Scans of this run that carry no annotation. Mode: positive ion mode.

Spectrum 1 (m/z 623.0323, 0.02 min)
```
289.9417 <66>
329.9572 <41>
331.9544 <103>
351.9597 <74>
393.9699 <227>
413.9760 <128>
415.9728 <119>
455.9881 <172>
457.9824 <64>
475.9938 <212>
477.9883 <357>
478.9893 <47>
540.0051 <999>
541.0110 <93>
558.0160 <303>
559.0191 <40>
623.0317 <957>
```

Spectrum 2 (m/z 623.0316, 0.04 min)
```
269.9378 <39>
289.9416 <64>
331.9522 <96>
351.9594 <93>
353.9568 <53>
373.9628 <42>
393.9708 <207>
413.9775 <129>
415.9736 <128>
455.9878 <170>
457.9860 <58>
475.9935 <219>
477.9897 <352>
478.9877 <49>
540.0051 <932>
541.0099 <114>
558.0163 <310>
559.0197 <38>
623.0314 <999>
```

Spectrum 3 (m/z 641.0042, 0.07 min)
```
540.0104 <78>
599.9540 <66>
602.0228 <999>
603.0239 <175>
622.0443 <68>
```

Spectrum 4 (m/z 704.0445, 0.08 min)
```
345.9619 <49>
544.8252 <51>
582.0140 <67>
602.0194 <232>
618.9899 <47>
622.0294 <83>
644.0119 <999>
645.0183 <120>
```

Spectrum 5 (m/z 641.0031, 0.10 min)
```
317.1260 <100>
329.9846 <104>
602.0222 <999>
603.0223 <246>
641.0104 <113>
```

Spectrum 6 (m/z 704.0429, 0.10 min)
```
602.0226 <155>
603.0416 <62>
644.0140 <999>
645.0117 <187>
685.9709 <60>
```

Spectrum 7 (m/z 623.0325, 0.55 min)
```
287.9474 <41>
289.9434 <55>
331.9525 <122>
351.9615 <78>
353.9556 <60>
393.9713 <231>
413.9773 <135>
415.9742 <135>
455.9873 <183>
457.9860 <56>
475.9940 <236>
477.9908 <391>
478.9862 <46>
540.0062 <961>
541.0084 <102>
558.0167 <313>
559.0182 <42>
623.0318 <999>
```

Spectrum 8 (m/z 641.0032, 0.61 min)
```
328.9622 <123>
451.0356 <97>
520.0010 <100>
527.9377 <100>
602.0246 <999>
603.0350 <194>
641.0020 <180>
```

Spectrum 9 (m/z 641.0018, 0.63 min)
```
192.9682 <86>
540.0197 <108>
602.0267 <999>
603.0308 <180>
622.0197 <81>
```

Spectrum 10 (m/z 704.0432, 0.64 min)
```
602.0229 <133>
644.0119 <999>
645.0211 <185>
685.9791 <50>
```

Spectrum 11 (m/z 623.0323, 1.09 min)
```
287.9465 <44>
289.9424 <70>
331.9537 <95>
351.9585 <79>
353.9547 <47>
373.9637 <40>
393.9708 <194>
413.9779 <135>
415.9727 <138>
455.9881 <179>
457.9842 <62>
475.9931 <198>
477.9890 <364>
540.0062 <958>
541.0071 <97>
558.0171 <321>
623.0323 <999>
```

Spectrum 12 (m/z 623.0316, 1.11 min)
```
269.9367 <39>
289.9431 <55>
290.9290 <39>
291.9390 <45>
331.9554 <96>
351.9594 <64>
353.9565 <43>
373.9623 <43>
393.9706 <181>
413.9755 <148>
415.9717 <120>
455.9872 <178>
457.9838 <64>
475.9935 <205>
477.9892 <373>
478.9848 <49>
540.0060 <948>
541.0077 <126>
558.0165 <304>
559.0217 <41>
623.0320 <999>
```

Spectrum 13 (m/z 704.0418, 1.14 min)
```
602.0198 <228>
644.0118 <999>
644.9922 <52>
645.0229 <63>
685.9670 <45>
```

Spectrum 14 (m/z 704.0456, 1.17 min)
```
582.0256 <90>
602.0279 <198>
622.0340 <61>
644.0094 <999>
645.0148 <69>
```

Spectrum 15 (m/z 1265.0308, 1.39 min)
```
354.9379 <52>
578.7847 <52>
644.0152 <999>
644.9960 <132>
645.0285 <148>
646.0220 <69>
```

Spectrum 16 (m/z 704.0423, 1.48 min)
```
602.0184 <171>
644.0066 <999>
645.0165 <67>
646.0144 <70>
```

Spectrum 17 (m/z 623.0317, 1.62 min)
```
269.9352 <47>
289.9438 <75>
291.9383 <43>
331.9528 <130>
351.9614 <85>
353.9556 <43>
373.9625 <42>
393.9715 <232>
413.9763 <140>
415.9731 <128>
455.9865 <175>
457.9838 <60>
475.9932 <217>
477.9890 <371>
478.9863 <40>
540.0067 <999>
541.0091 <119>
558.0172 <317>
623.0320 <995>
```

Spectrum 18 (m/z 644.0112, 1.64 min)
```
269.9729 <63>
373.9630 <71>
455.9953 <58>
509.0748 <54>
582.0108 <64>
590.1618 <54>
602.0300 <470>
603.0277 <118>
604.0242 <83>
644.0099 <999>
```

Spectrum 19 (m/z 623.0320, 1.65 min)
```
289.9454 <48>
291.9393 <39>
331.9548 <100>
351.9597 <70>
353.9571 <43>
393.9710 <199>
413.9768 <120>
415.9728 <120>
455.9868 <182>
457.9865 <50>
475.9930 <226>
477.9892 <341>
478.9892 <50>
540.0063 <974>
541.0082 <119>
558.0165 <333>
559.0192 <44>
623.0318 <999>
```

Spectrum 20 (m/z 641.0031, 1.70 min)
```
279.4588 <78>
327.4983 <100>
602.0190 <999>
604.0160 <78>
```

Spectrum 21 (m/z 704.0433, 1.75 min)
```
602.0355 <120>
602.9129 <56>
644.0103 <999>
645.0095 <98>
```

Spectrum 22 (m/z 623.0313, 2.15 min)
```
289.9436 <53>
290.9271 <48>
331.9539 <93>
351.9598 <74>
393.9707 <183>
413.9777 <123>
415.9719 <124>
455.9871 <155>
457.9842 <50>
475.9945 <204>
477.9895 <348>
540.0066 <999>
541.0091 <99>
558.0163 <317>
559.0208 <42>
623.0321 <987>
```

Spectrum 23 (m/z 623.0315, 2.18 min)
```
289.9453 <62>
291.9375 <42>
331.9531 <94>
351.9605 <70>
353.9559 <39>
373.9628 <41>
393.9705 <186>
395.9665 <44>
413.9783 <117>
415.9742 <132>
455.9878 <185>
457.9833 <47>
475.9936 <225>
477.9888 <346>
478.9838 <53>
540.0054 <975>
541.0090 <100>
558.0161 <314>
623.0311 <999>
```

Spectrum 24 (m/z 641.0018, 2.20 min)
```
522.0302 <65>
582.0232 <148>
602.0255 <999>
603.0171 <191>
641.0021 <93>
```

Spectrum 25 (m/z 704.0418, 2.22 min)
```
582.0118 <97>
602.0233 <210>
603.0414 <57>
644.0123 <999>
645.0109 <121>
646.0230 <42>
686.0045 <43>
```

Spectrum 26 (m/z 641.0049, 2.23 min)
```
327.8851 <55>
393.9666 <50>
538.0146 <58>
602.0213 <999>
603.0255 <145>
641.0106 <54>
```

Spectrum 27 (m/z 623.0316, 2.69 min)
```
289.9433 <51>
291.9397 <45>
331.9527 <79>
351.9589 <74>
353.9547 <49>
393.9718 <193>
395.9654 <42>
413.9770 <118>
415.9725 <115>
455.9876 <166>
457.9844 <57>
475.9943 <217>
477.9894 <365>
478.9885 <44>
540.0062 <955>
541.0076 <118>
558.0168 <340>
559.0204 <42>
623.0319 <999>
```

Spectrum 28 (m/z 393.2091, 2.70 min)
```
121.0310 <35>
149.0200 <102>
274.0017 <32>
365.1963 <44>
393.2106 <999>
```

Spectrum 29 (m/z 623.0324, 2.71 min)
```
289.9441 <49>
331.9532 <95>
351.9607 <66>
353.9564 <42>
373.9637 <47>
393.9706 <186>
413.9766 <121>
415.9721 <118>
455.9858 <176>
457.9854 <60>
475.9929 <218>
477.9896 <358>
478.9905 <51>
540.0067 <955>
541.0087 <127>
558.0176 <304>
623.0324 <999>
```

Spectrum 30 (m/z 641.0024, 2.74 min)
```
497.9721 <68>
513.2535 <71>
518.0068 <68>
540.0189 <61>
582.0100 <80>
602.0237 <999>
603.0355 <129>
641.0035 <131>
```

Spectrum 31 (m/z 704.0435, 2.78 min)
```
186.0423 <70>
318.9373 <55>
445.2670 <56>
602.0298 <202>
603.0116 <69>
644.0115 <999>
645.0115 <141>
```

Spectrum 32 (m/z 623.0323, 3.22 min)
```
289.9441 <65>
329.9576 <40>
331.9544 <94>
351.9586 <76>
353.9551 <40>
393.9700 <167>
413.9767 <139>
415.9728 <118>
455.9876 <175>
457.9838 <56>
475.9938 <191>
477.9903 <344>
540.0060 <973>
541.0070 <101>
558.0166 <295>
623.0319 <999>
```

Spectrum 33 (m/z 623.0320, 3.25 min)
```
289.9424 <57>
290.9275 <42>
331.9542 <98>
351.9610 <77>
353.9577 <53>
393.9692 <186>
413.9786 <134>
415.9710 <143>
455.9870 <177>
457.9816 <54>
475.9934 <218>
477.9903 <348>
540.0059 <999>
541.0089 <115>
558.0159 <306>
623.0316 <942>
```

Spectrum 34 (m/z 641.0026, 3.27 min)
```
395.9614 <72>
539.0087 <76>
540.0137 <70>
579.3666 <80>
582.0202 <74>
602.0194 <999>
603.0453 <174>
622.0340 <90>
```

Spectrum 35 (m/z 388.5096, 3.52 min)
```
178.1200 <205>
179.1283 <54>
205.1315 <999>
206.1350 <179>
```

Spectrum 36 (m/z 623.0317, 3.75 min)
```
287.9466 <39>
289.9427 <51>
290.9281 <45>
331.9532 <95>
351.9595 <73>
353.9557 <48>
373.9636 <46>
393.9706 <199>
395.9666 <41>
413.9779 <121>
415.9727 <124>
455.9880 <189>
457.9851 <63>
475.9937 <197>
477.9898 <344>
540.0062 <954>
541.0085 <96>
558.0170 <300>
559.0179 <39>
623.0324 <999>
```

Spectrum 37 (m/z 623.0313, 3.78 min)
```
269.9373 <40>
289.9438 <60>
290.9279 <53>
291.9400 <40>
331.9533 <113>
351.9596 <63>
353.9560 <48>
373.9639 <41>
393.9708 <242>
413.9770 <153>
415.9719 <127>
455.9872 <184>
457.9849 <61>
475.9935 <226>
477.9895 <327>
478.9888 <50>
540.0059 <999>
541.0084 <130>
558.0167 <313>
623.0328 <992>
```

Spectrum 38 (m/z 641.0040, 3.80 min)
```
228.9700 <138>
311.0027 <104>
355.1105 <102>
541.9816 <105>
602.0230 <999>
603.0182 <138>
640.9973 <220>
```

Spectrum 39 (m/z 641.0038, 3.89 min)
```
128.0724 <104>
147.0782 <112>
457.9761 <129>
519.9972 <125>
602.0284 <999>
603.0242 <376>
```

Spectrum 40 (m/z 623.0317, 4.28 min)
```
289.9430 <70>
331.9541 <110>
351.9591 <83>
353.9544 <53>
373.9645 <47>
393.9710 <218>
413.9767 <137>
415.9725 <128>
455.9866 <177>
457.9818 <60>
475.9926 <210>
477.9894 <390>
540.0058 <999>
541.0079 <114>
558.0169 <313>
623.0311 <979>
```

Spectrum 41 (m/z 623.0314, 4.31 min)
```
269.9367 <44>
289.9441 <57>
291.9399 <42>
331.9526 <104>
351.9596 <79>
393.9697 <215>
413.9763 <140>
415.9723 <126>
455.9871 <187>
457.9836 <59>
475.9934 <202>
477.9888 <392>
478.9902 <40>
540.0056 <999>
541.0087 <106>
558.0165 <316>
623.0322 <908>
```

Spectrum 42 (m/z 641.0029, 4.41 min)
```
142.9498 <97>
224.9640 <92>
313.1285 <94>
423.0232 <113>
569.2287 <99>
582.0085 <99>
602.0207 <999>
603.0168 <306>
```

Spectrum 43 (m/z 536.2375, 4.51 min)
```
131.0843 <74>
144.0885 <81>
148.0034 <206>
157.1022 <85>
161.1358 <113>
177.1254 <74>
201.1670 <73>
217.1294 <73>
337.2590 <94>
395.3045 <77>
482.2368 <73>
486.2628 <208>
502.2332 <492>
518.2140 <269>
520.2446 <999>
521.2473 <192>
534.1887 <99>
536.2401 <560>
```

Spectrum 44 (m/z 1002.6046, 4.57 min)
```
464.2827 <999>
465.2860 <332>
466.2840 <92>
482.2931 <133>
483.2974 <42>
```

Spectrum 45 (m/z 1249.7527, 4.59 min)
```
464.2840 <999>
465.2837 <246>
466.2838 <75>
482.2922 <939>
483.2950 <290>
484.2948 <41>
500.3029 <470>
501.3078 <121>
502.2961 <54>
981.5887 <51>
999.5963 <549>
1000.6033 <320>
1001.6045 <143>
1002.6196 <57>
```

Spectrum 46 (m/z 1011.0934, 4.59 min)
```
464.2826 <863>
465.2888 <245>
466.2842 <95>
482.2952 <366>
483.2963 <117>
484.2921 <50>
486.2642 <43>
500.3042 <153>
504.2715 <104>
522.2849 <999>
523.2911 <307>
524.2888 <105>
999.6081 <71>
1000.6058 <54>
```

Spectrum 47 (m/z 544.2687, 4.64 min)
```
240.9937 <58>
418.2056 <52>
544.2683 <999>
```

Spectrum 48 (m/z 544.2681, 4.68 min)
```
142.9413 <18>
195.1168 <19>
207.0729 <18>
223.1651 <19>
398.9885 <25>
516.1799 <24>
526.2618 <18>
538.2482 <41>
544.2689 <999>
```

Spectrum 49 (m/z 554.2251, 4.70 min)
```
109.0680 <62>
123.0832 <95>
163.1060 <72>
185.1269 <51>
199.1508 <117>
209.1343 <79>
227.1810 <66>
250.1123 <49>
255.2085 <80>
260.9549 <48>
281.2267 <78>
285.0149 <47>
297.2632 <73>
321.2768 <50>
400.3321 <75>
418.3481 <70>
427.3092 <55>
455.3222 <110>
457.3291 <402>
458.3464 <162>
473.3162 <111>
475.3384 <999>
476.3426 <138>
502.3066 <159>
503.2995 <89>
504.3034 <57>
514.9906 <51>
518.1935 <178>
```

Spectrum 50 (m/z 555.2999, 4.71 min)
```
111.0798 <48>
123.0806 <50>
126.0238 <90>
149.1317 <54>
157.1010 <72>
159.0768 <46>
159.1180 <82>
185.1329 <81>
187.1432 <83>
213.1607 <105>
215.1846 <87>
241.1960 <65>
248.0954 <79>
250.1126 <61>
255.2104 <83>
267.1713 <56>
270.1969 <53>
307.2437 <61>
321.2538 <52>
377.2873 <68>
455.3081 <72>
457.3282 <528>
458.3323 <263>
475.3388 <999>
476.3405 <199>
502.3016 <230>
503.3153 <67>
504.3084 <145>
```

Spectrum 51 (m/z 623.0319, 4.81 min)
```
269.9377 <41>
287.9492 <43>
289.9423 <75>
290.9291 <40>
331.9521 <97>
333.9509 <40>
351.9598 <79>
353.9561 <49>
373.9622 <49>
393.9703 <218>
413.9752 <121>
415.9704 <113>
455.9858 <196>
457.9820 <58>
475.9935 <211>
477.9886 <351>
540.0047 <999>
541.0078 <112>
558.0148 <340>
559.0190 <42>
623.0314 <959>
```

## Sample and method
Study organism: Chordata
Acquired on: maXis
Method: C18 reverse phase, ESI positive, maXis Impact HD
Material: feces (bile acid extract)
Health: no disease reported
Extract: methanol (100%)
Animal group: birds
Dataset: TEST Bile Acids
Repository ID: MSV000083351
